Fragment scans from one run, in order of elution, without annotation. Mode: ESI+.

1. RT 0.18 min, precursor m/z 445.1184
mz:
120.1121; 142.9783; 143.0104; 143.0387; 183.1388; 193.0720; 193.1068; 193.1200; 193.1388; 193.1830; 193.1967; 193.2174; 262.7543; 262.7707; 270.2322; 270.2531; 280.7886; 281.3021; 298.0747; 319.3617; 341.0148; 341.2577; 341.3697; 343.2152; 348.9259; 353.0240; 359.0304; 429.0876
Abundance:
5; 5; 7; 8; 5; 5; 11; 9; 12; 9; 7; 16; 9; 11; 5; 6; 6; 6; 5; 10; 13; 8; 39; 11; 8; 6; 11; 100

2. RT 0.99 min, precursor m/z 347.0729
mz:
192.9840; 193.0042; 193.0816; 193.1018; 193.1413; 193.1704; 193.1871; 216.0981; 262.7795; 270.2307; 288.0473; 312.0457; 319.1610; 330.0578; 341.3085; 343.2181
Abundance:
6; 9; 8; 5; 7; 5; 6; 7; 7; 4; 8; 6; 7; 100; 25; 5

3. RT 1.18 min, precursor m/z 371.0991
mz:
129.1583; 129.1691; 143.0162; 143.0308; 191.7676; 192.9264; 192.9477; 192.9641; 192.9921; 192.9979; 193.0471; 193.0730; 193.0881; 193.1159; 193.1546; 193.1765; 193.2192; 262.7702; 276.8774; 318.9315; 319.1003; 319.1654; 319.2495; 321.8297; 341.3326; 341.3833; 343.2107; 355.0688
Abundance:
6; 5; 6; 7; 9; 6; 5; 5; 8; 8; 9; 7; 6; 7; 7; 7; 6; 8; 5; 6; 7; 5; 6; 4; 28; 6; 6; 100

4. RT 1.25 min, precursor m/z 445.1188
mz:
120.1063; 143.0245; 168.1702; 181.8478; 192.9788; 193.0058; 193.0370; 193.0841; 193.1432; 193.1725; 193.1911; 193.2206; 193.2330; 223.8358; 256.7899; 262.7679; 270.2104; 270.2337; 319.1729; 341.0198; 341.3473; 341.4020; 343.2628; 348.9233; 353.0602; 359.0314; 409.4939; 429.0872
Abundance:
6; 7; 6; 7; 10; 15; 10; 13; 10; 12; 9; 6; 6; 5; 5; 11; 6; 5; 8; 11; 44; 9; 5; 9; 6; 7; 6; 100

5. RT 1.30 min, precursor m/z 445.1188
mz:
143.0248; 193.0327; 193.0544; 193.0825; 193.1055; 193.1233; 193.1499; 193.1626; 193.1838; 193.2122; 193.2408; 195.9554; 262.7642; 269.0862; 319.2531; 319.2751; 341.3458; 343.2045; 348.9149; 360.9642; 429.0880
Abundance:
11; 11; 14; 10; 7; 8; 6; 10; 11; 9; 9; 5; 12; 5; 7; 7; 42; 14; 6; 5; 100

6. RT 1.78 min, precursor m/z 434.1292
mz:
129.1015; 129.1520; 129.1719; 143.0012; 143.0205; 143.0299; 170.9814; 192.9073; 192.9259; 192.9478; 192.9862; 193.0401; 193.0587; 193.0804; 193.1127; 193.1564; 193.1892; 198.0750; 240.0865; 258.0967; 262.7535; 318.9891; 319.1184; 341.2119; 341.2618; 341.3231; 343.1877; 348.9385
Abundance:
10; 14; 12; 8; 7; 12; 8; 17; 7; 7; 14; 9; 11; 16; 14; 11; 10; 9; 16; 100; 16; 8; 11; 7; 8; 53; 14; 8

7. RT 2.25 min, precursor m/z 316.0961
mz:
117.9499; 142.9489; 143.0186; 158.0266; 170.9769; 172.9616; 173.0546; 193.0042; 193.0240; 193.0538; 193.1114; 193.1336; 193.1544; 193.1797; 203.0478; 213.0687; 262.7660; 270.2298; 299.3727
Abundance:
4; 5; 5; 5; 4; 5; 5; 5; 12; 11; 7; 8; 6; 10; 100; 20; 7; 5; 4

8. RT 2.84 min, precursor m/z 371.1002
mz:
143.0291; 192.9729; 192.9902; 193.0371; 193.0656; 193.1249; 193.1597; 193.1887; 193.2402; 262.7771; 270.2459; 319.1386; 319.3481; 341.2281; 341.3335; 343.2209; 348.9434; 352.9746; 355.0689
Abundance:
5; 5; 6; 5; 9; 6; 6; 6; 4; 7; 4; 4; 4; 4; 24; 6; 4; 5; 100

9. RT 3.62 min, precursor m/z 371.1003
mz:
94.8959; 120.1027; 129.1550; 129.1680; 142.9292; 172.9470; 192.9307; 192.9545; 192.9840; 193.0088; 193.0349; 193.0894; 193.0996; 193.1805; 262.7674; 270.2300; 319.0354; 341.3225; 341.3656; 343.2048; 352.9516; 355.0689
Abundance:
4; 6; 5; 7; 4; 5; 7; 4; 6; 7; 5; 5; 5; 5; 5; 6; 4; 22; 6; 8; 6; 100

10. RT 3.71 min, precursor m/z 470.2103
mz:
120.1020; 130.1651; 142.9298; 158.9343; 164.0372; 192.9427; 192.9691; 193.0028; 193.0471; 193.0633; 193.0998; 193.1338; 193.1540; 193.2132; 193.2315; 261.0899; 262.7598; 270.2285; 319.0905; 341.2794; 343.1964; 348.9036; 352.9522; 392.3213; 406.1558; 409.3405; 466.9867; 467.1277
Abundance:
13; 6; 9; 5; 23; 9; 18; 9; 18; 8; 13; 13; 12; 9; 12; 100; 17; 18; 6; 49; 16; 8; 14; 7; 7; 13; 6; 31

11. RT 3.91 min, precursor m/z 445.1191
mz:
120.1047; 129.1521; 129.1639; 137.0205; 149.1904; 170.9801; 172.9503; 192.9261; 192.9673; 193.0076; 193.0682; 193.1007; 193.1208; 193.1996; 197.7740; 262.7734; 270.2249; 318.8644; 319.0374; 319.2311; 341.0136; 341.2683; 341.3218; 343.2150; 352.9630; 359.0304; 409.3486; 429.0880
Abundance:
9; 13; 14; 6; 6; 7; 8; 15; 8; 19; 10; 14; 17; 10; 8; 12; 9; 8; 7; 9; 8; 7; 47; 17; 12; 11; 7; 100

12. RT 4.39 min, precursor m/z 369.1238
mz:
94.8951; 120.1004; 129.1676; 172.9462; 192.9427; 192.9675; 192.9912; 193.0176; 193.0452; 193.0534; 193.0663; 193.1103; 193.1417; 193.1575; 193.1908; 262.7781; 270.2273; 341.0269; 341.1749; 341.2910; 341.3217; 343.2179; 352.9462; 355.0688
Abundance:
5; 5; 7; 5; 6; 5; 7; 8; 4; 4; 8; 7; 6; 5; 6; 8; 8; 4; 6; 16; 15; 9; 8; 100

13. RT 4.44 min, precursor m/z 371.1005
mz:
94.9091; 120.1217; 129.1372; 129.1705; 142.9532; 143.0099; 156.8872; 168.1690; 192.9335; 192.9539; 192.9913; 193.0257; 193.0546; 193.0721; 193.0841; 193.1143; 193.1466; 193.1619; 195.0616; 262.7591; 270.2526; 318.9097; 319.0708; 341.2179; 341.2949; 343.1996; 352.9740; 355.0692
Abundance:
5; 5; 4; 9; 5; 5; 5; 5; 5; 11; 5; 8; 6; 6; 4; 7; 10; 5; 10; 10; 7; 5; 6; 6; 30; 9; 5; 100

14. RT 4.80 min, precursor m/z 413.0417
mz:
325.0626; 341.3415; 369.0515
Abundance:
100; 13; 13

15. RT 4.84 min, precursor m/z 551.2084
mz:
173.0701; 193.0153; 193.0391; 193.0563; 193.0917; 193.1911; 193.2106; 262.7533; 287.0996; 311.1235; 328.1495; 329.1348; 341.2960; 343.1873; 353.2164; 361.1400; 379.1492; 415.1453; 446.1917; 463.2183; 467.1124; 472.1674; 474.9280; 480.7628; 489.1976; 507.2076; 533.1866; 534.1660
Abundance:
6; 6; 6; 6; 7; 7; 7; 6; 100; 10; 17; 13; 25; 7; 7; 14; 13; 12; 25; 6; 13; 6; 6; 14; 18; 36; 33; 8

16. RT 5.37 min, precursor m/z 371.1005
mz:
120.1575; 129.1662; 143.0098; 143.0241; 168.1704; 173.0230; 192.9707; 192.9874; 193.0148; 193.0341; 193.0666; 193.0876; 193.1318; 193.1798; 193.2111; 262.7659; 262.8289; 318.9777; 319.1490; 319.2538; 319.2912; 341.2374; 341.3430; 343.2010; 355.0688
Abundance:
5; 6; 6; 4; 5; 4; 6; 11; 9; 7; 9; 6; 10; 5; 9; 10; 5; 7; 8; 4; 5; 5; 32; 8; 100

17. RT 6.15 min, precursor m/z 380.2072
mz:
120.1060; 129.1501; 135.0802; 143.0203; 162.0338; 191.1054; 192.9707; 193.0334; 193.0489; 193.1064; 193.1200; 193.1438; 193.1657; 193.1857; 193.2241; 262.7621; 270.2307; 270.2617; 275.1274; 319.0997; 341.3340; 343.1987; 345.1536
Abundance:
4; 5; 4; 6; 4; 11; 9; 5; 15; 7; 5; 6; 7; 7; 8; 10; 6; 5; 100; 6; 33; 10; 7

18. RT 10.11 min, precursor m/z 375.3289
mz:
129.1060; 143.0277; 192.8452; 192.9158; 211.2051; 313.2365; 341.4160
Abundance:
4; 5; 4; 5; 25; 100; 14

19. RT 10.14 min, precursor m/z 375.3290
mz:
211.2054; 313.2368; 341.3879
Abundance:
25; 100; 11

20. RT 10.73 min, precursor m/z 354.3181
mz:
129.1119; 129.1216; 129.1552; 143.0357; 156.9828; 191.7707; 192.8460; 192.8659; 192.8917; 192.9455; 192.9843; 192.9953; 193.0081; 193.0367; 193.0609; 193.1197; 193.1390; 193.2166; 262.7919; 285.0103; 307.6900; 313.2906; 319.0447; 331.3019; 341.2281; 341.3477; 341.3914; 343.2400
Abundance:
14; 15; 12; 16; 10; 18; 14; 21; 9; 21; 10; 11; 9; 11; 14; 13; 15; 10; 15; 11; 10; 29; 12; 100; 12; 43; 17; 19

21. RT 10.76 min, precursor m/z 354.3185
mz:
94.8968; 120.1024; 129.0979; 129.1411; 129.1603; 192.8938; 192.9127; 192.9300; 192.9687; 192.9824; 193.0047; 193.0432; 193.0659; 193.1194; 193.1460; 193.1668; 262.7688; 270.2214; 270.2562; 285.0080; 313.2914; 319.1752; 319.2958; 331.3018; 341.3322; 341.3830; 343.2081; 348.9292
Abundance:
9; 9; 11; 17; 16; 12; 15; 12; 14; 13; 8; 17; 15; 13; 10; 10; 9; 10; 12; 16; 31; 9; 8; 100; 10; 48; 12; 9

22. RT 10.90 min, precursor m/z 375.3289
mz:
129.0929; 129.1029; 129.1231; 129.1461; 129.1637; 143.0364; 172.9785; 192.8315; 192.8519; 192.8715; 192.9286; 192.9462; 192.9714; 192.9922; 193.0234; 193.0403; 193.0611; 193.1013; 193.1432; 193.1973; 211.2050; 262.7815; 313.2370; 318.9109; 319.0452; 341.4178; 343.2277; 348.9431
Abundance:
7; 7; 10; 6; 8; 9; 6; 11; 9; 7; 13; 12; 5; 13; 8; 7; 9; 6; 8; 6; 23; 12; 100; 9; 8; 32; 10; 8

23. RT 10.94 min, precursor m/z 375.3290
mz:
120.1190; 129.0930; 129.1079; 129.1232; 129.1362; 143.0310; 192.8328; 192.8527; 192.8738; 192.9337; 192.9694; 192.9834; 193.0046; 193.0238; 193.0635; 193.1034; 193.1781; 211.2052; 262.7792; 270.2513; 313.2365; 318.7574; 318.8180; 318.9307; 319.0679; 319.2287; 341.4116; 343.2198
Abundance:
7; 7; 9; 12; 9; 6; 13; 12; 10; 11; 7; 7; 10; 9; 9; 7; 8; 28; 10; 7; 100; 7; 7; 8; 9; 8; 44; 12

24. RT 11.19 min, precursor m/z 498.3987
mz:
129.1291; 129.1718; 192.8893; 192.9317; 192.9650; 192.9916; 193.0087; 193.0530; 193.0822; 193.1599; 262.7683; 270.2295; 341.3940; 341.4240; 343.2084; 352.9532; 409.3434; 467.1385; 481.3727
Abundance:
5; 5; 4; 5; 5; 4; 5; 5; 5; 4; 4; 7; 9; 13; 5; 5; 5; 9; 100

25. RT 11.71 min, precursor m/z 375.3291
mz:
94.9613; 129.0895; 129.1208; 129.1323; 129.1516; 130.8616; 143.0303; 163.0488; 173.0667; 192.8541; 192.8962; 192.9149; 192.9732; 192.9938; 193.0420; 193.1161; 211.2040; 262.7775; 279.8779; 279.9247; 313.2369; 318.8289; 318.9372; 318.9917; 319.1080; 343.2190; 348.9313; 353.1981
Abundance:
7; 7; 9; 13; 10; 6; 15; 6; 7; 8; 18; 13; 13; 9; 14; 12; 24; 10; 6; 6; 100; 9; 8; 7; 7; 11; 10; 6

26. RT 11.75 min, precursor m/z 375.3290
mz:
129.1104; 129.1262; 129.1499; 129.1658; 143.0307; 143.0422; 170.9726; 192.8476; 192.8716; 192.8913; 192.9190; 192.9441; 192.9746; 192.9910; 193.0321; 193.1090; 193.1927; 211.2051; 262.7750; 262.7964; 313.2364; 318.7740; 318.9886; 341.3679; 341.4157; 343.2198; 348.9270; 351.2024
Abundance:
6; 13; 11; 8; 8; 7; 8; 6; 8; 12; 14; 10; 11; 8; 12; 11; 8; 24; 10; 6; 100; 7; 8; 7; 36; 12; 7; 6

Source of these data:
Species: Homo sapiens
MS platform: LTQ Orbitrap
Sample: material: urine; treatment: blueberry (Vaccinium corymbosum) supplement; method: positive ionization, DDA, LTQ Orbitrap; time: 360 min
Project: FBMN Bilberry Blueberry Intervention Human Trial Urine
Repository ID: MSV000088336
